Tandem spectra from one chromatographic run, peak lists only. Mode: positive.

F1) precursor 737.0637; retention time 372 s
MZ        intensity
161.0928  0.77
184.0759  0.70
249.1584  0.93
277.1548  1.00
348.1915  0.64
516.2768  0.75
518.2976  0.76
519.2873  0.66
669.3530  0.64
725.8899  0.64

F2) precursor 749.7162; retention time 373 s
MZ        intensity
136.0742  0.31
249.1550  1.00
250.1593  0.24
277.1535  0.77
348.1873  0.28
361.2697  0.34
605.5463  0.38
606.5643  0.21
746.6082  0.17
749.7183  0.33

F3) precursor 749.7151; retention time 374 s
MZ        intensity
136.0738  0.52
137.0744  0.31
184.0721  0.68
249.1589  1.00
277.1509  0.58
361.2747  0.74
605.5470  0.39
606.5544  0.40
746.6025  0.38
747.6085  0.28

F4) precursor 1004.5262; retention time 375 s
MZ        intensity
136.0732  0.57
283.1287  0.90
284.1343  0.33
295.1118  0.41
414.1678  1.00
513.2332  0.39
866.4861  0.24
866.7964  0.24
964.8199  0.24
1004.5175 0.40

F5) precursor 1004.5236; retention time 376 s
MZ        intensity
136.0741  0.33
283.1269  0.80
284.1289  0.15
295.1103  0.18
343.1947  0.28
396.1577  0.14
414.1676  1.00
415.1706  0.18
513.2356  0.39
1004.5200 0.25

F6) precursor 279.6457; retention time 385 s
MZ        intensity
124.9954  0.70
149.0098  0.29
162.9433  0.28
174.9841  0.23
184.0731  1.00
190.9634  0.25
192.9571  0.20
208.9728  0.19
216.9777  0.54
240.0996  0.38

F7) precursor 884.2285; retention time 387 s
MZ        intensity
86.0926   0.15
147.0735  0.17
313.3496  0.17
341.3051  0.28
358.1749  0.67
542.3303  0.18
603.5308  0.51
605.5381  0.25
627.5325  1.00
882.1037  0.17

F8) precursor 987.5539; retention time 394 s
MZ        intensity
341.1458  0.07
358.1700  1.00
359.1682  0.13
476.2775  0.23
478.2918  0.08
480.2996  0.08
531.2667  0.13
532.2730  0.10
822.8890  0.07
985.8571  0.08

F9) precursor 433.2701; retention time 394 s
MZ        intensity
116.0136  0.25
133.0625  0.17
162.0214  0.12
284.2365  1.00
285.2501  0.13
286.2407  0.16
330.2481  0.15
370.2371  0.21
387.2712  0.21
388.2638  0.14

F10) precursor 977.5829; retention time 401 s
MZ        intensity
313.2729  0.25
314.2753  0.07
339.2885  0.20
340.2944  0.05
436.2792  0.23
437.2852  0.05
454.2918  1.00
455.2955  0.24
476.2690  0.04
524.2962  0.06

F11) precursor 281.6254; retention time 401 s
MZ        intensity
149.0250  0.07
152.1032  0.07
174.9799  0.06
190.9603  0.12
195.0949  0.10
224.1266  1.00
225.1286  0.14
228.9764  0.07
246.9837  0.08
266.2803  0.39

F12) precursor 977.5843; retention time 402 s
MZ        intensity
104.1032  0.09
184.0711  0.13
313.2735  0.16
339.2870  0.14
436.2784  0.14
454.2929  0.71
455.2964  0.19
496.3389  1.00
497.3425  0.31
518.3214  0.25

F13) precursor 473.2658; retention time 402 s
MZ        intensity
141.0856  0.09
191.0683  0.08
195.0004  0.15
198.2193  0.07
313.2708  0.42
353.2621  0.07
415.2260  0.13
433.2337  1.00
434.2426  0.10
468.2857  0.08

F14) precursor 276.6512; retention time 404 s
MZ        intensity
104.1051  0.66
130.9971  0.19
162.9439  0.34
167.0215  0.33
184.0724  1.00
190.9591  0.18
198.9633  0.19
210.9706  0.32
216.9790  0.45
228.9773  0.32

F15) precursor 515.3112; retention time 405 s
MZ        intensity
104.1043  0.38
146.9783  0.13
313.2767  0.10
339.2854  0.06
459.2466  1.00
460.2482  0.15
478.3244  0.05
485.7768  0.07

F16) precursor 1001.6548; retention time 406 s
MZ        intensity
184.0714  0.51
522.3532  1.00
523.3559  0.18
524.3563  0.04

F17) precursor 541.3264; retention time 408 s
MZ        intensity
104.1024  0.08
146.9795  0.33
184.0711  0.08
240.0981  0.12
339.2862  0.40
340.2890  0.06
475.2146  0.06
485.2620  1.00
486.2713  0.06
541.3258  0.16

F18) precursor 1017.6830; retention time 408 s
MZ        intensity
184.0707  0.57
363.2881  0.14
496.3387  0.99
497.3447  0.28
522.3567  1.00
523.3544  0.28
529.2382  0.22
544.3305  0.43
545.3304  0.15
1017.6942 0.54

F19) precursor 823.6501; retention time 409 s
MZ        intensity
184.0712  1.00
522.3553  0.52
523.3586  0.16
524.3655  0.04

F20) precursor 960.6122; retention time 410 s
MZ        intensity
339.2880  0.31
340.2922  0.07
462.2967  0.21
463.2997  0.05
480.3069  1.00
481.3099  0.30
482.3588  0.21
483.3615  0.05

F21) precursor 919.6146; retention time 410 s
MZ        intensity
339.2869  0.51
397.2676  0.21
422.3017  0.13
438.2928  0.23
440.3124  0.74
441.3162  0.27
462.2942  0.22
480.3063  1.00
481.3107  0.21
482.3605  0.37

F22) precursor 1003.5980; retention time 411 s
MZ        intensity
184.0706  0.18
339.2879  0.20
462.2963  0.11
480.3077  0.66
481.3093  0.15
482.3583  0.21
504.3464  0.05
522.3537  1.00
523.3572  0.25
524.2775  0.07

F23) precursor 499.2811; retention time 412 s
MZ        intensity
104.1078  0.29
184.0715  0.81
266.2828  0.29
267.2885  0.15
357.6558  0.15
433.2003  0.22
441.2322  0.20
459.2461  1.00
475.2051  0.27
496.3438  0.21

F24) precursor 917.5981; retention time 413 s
MZ        intensity
339.2871  0.46
438.2947  0.63
439.3025  0.10
462.2945  0.25
463.2993  0.10
480.3080  1.00
481.3097  0.30
482.3100  0.09
482.3590  0.50
483.3629  0.09

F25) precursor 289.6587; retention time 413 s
MZ        intensity
104.1046  0.71
112.9896  0.27
124.9985  0.56
131.0001  0.26
184.0711  1.00
190.9617  0.33
192.9527  0.23
216.9773  0.31
240.1037  0.24
256.0005  0.30

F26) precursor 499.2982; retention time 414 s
MZ        intensity
104.1052  0.65
184.0711  1.00
190.9618  0.17
210.9655  0.15
284.2917  0.19
433.1974  0.17
443.2560  0.60
451.2106  0.37
459.2438  0.25
496.3457  0.17

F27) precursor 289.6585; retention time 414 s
MZ        intensity
104.1042  0.41
124.9967  0.17
130.9966  0.16
162.9458  0.20
167.0221  0.26
184.0716  1.00
210.9684  0.17
214.9380  0.16
216.9747  0.24
228.9795  0.23

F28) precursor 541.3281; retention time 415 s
MZ        intensity
104.1048  0.28
146.9763  0.04
339.2889  0.07
475.2131  0.04
485.2627  1.00
486.2621  0.05
504.3402  0.04
541.3255  0.11

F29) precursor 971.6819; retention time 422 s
MZ        intensity
365.3044  0.07
464.3125  0.22
465.3215  0.05
506.3214  0.16
507.3260  0.07
508.3749  1.00
509.3777  0.24
510.3536  0.10

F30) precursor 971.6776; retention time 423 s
MZ        intensity
104.1042  0.09
464.3082  0.43
465.3137  0.10
506.3581  0.87
507.3588  0.19
508.2827  0.11
508.3738  1.00
509.3792  0.20
510.3626  0.32
511.3542  0.11

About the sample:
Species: Homo sapiens
Instrument: maXis
Preparation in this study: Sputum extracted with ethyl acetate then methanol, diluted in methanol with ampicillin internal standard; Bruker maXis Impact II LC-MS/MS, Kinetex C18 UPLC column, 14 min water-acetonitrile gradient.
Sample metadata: extract: ethyl acetate and methanol; method: Bruker maXis Impact II, C18 reversed-phase LC-MS/MS; material: sputum; clinical group: cystic fibrosis
Dataset: Longitudinal CF Sputum Samples
Repository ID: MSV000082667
